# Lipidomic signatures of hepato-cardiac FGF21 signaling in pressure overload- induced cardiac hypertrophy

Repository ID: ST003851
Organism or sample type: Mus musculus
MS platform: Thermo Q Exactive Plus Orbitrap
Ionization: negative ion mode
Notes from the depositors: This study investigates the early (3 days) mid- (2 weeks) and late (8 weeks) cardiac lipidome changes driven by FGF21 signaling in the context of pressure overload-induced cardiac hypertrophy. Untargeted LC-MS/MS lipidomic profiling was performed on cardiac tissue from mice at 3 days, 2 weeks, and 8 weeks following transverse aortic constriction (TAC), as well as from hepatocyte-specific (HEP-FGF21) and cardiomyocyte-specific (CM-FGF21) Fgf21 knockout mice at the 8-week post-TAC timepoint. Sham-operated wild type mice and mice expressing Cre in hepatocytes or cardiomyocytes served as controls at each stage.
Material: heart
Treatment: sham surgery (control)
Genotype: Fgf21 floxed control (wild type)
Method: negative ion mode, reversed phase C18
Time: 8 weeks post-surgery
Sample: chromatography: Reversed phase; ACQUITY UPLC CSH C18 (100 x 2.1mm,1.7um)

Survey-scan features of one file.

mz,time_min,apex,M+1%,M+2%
161.9123,7.23,1.5e5,-,-
181.8561,7.23,1.0e5,-,-
925.4739,7.23,8.6e4,-,-
531.0095,7.23,6.5e4,-,-
463.0225,7.23,6.1e4,-,-
174.8598,7.24,3.8e5,-,-
729.6162,7.24,3.4e5,-,-
894.5662,7.24,2.5e5,44,-
176.8581,7.24,2.0e5,-,-
211.8461,7.24,9.8e4,-,-
159.9776,7.24,8.0e4,-,-
297.1464,7.24,7.0e4,-,-
210.8477,7.27,2.2e5,-,-
381.0198,7.27,9.2e4,-,-
203.8774,7.27,5.9e4,-,-
925.4530,7.28,9.9e4,68,-
904.6079,7.28,9.8e4,-,-
611.0342,7.28,6.9e4,-,-
1489.0462,7.28,6.9e4,-,-
481.3326,7.28,6.7e4,-,-
356.9996,7.28,6.1e4,-,-
367.0040,7.28,5.9e4,-,-
924.4724,7.29,1.4e5,-,-
954.4036,7.29,1.2e5,-,-
563.0162,7.29,6.6e4,-,-
781.5028,7.31,1.6e5,44,-
211.8492,7.31,1.4e5,-,-
841.4522,7.31,1.3e5,-,-
890.4553,7.31,9.0e4,-,-
591.0475,7.31,8.2e4,-,-
184.8576,7.31,8.1e4,-,-
206.8783,7.31,6.3e4,-,-
641.0447,7.31,5.9e4,-,-
176.8583,7.32,1.9e5,-,-
726.6459,7.32,1.5e5,-,-
152.9956,7.32,6.0e4,-,-
363.0294,7.32,5.8e4,-,-
209.8490,7.34,2.2e5,-,-
808.5510,7.34,1.0e5,-,-
495.0287,7.34,7.8e4,-,-
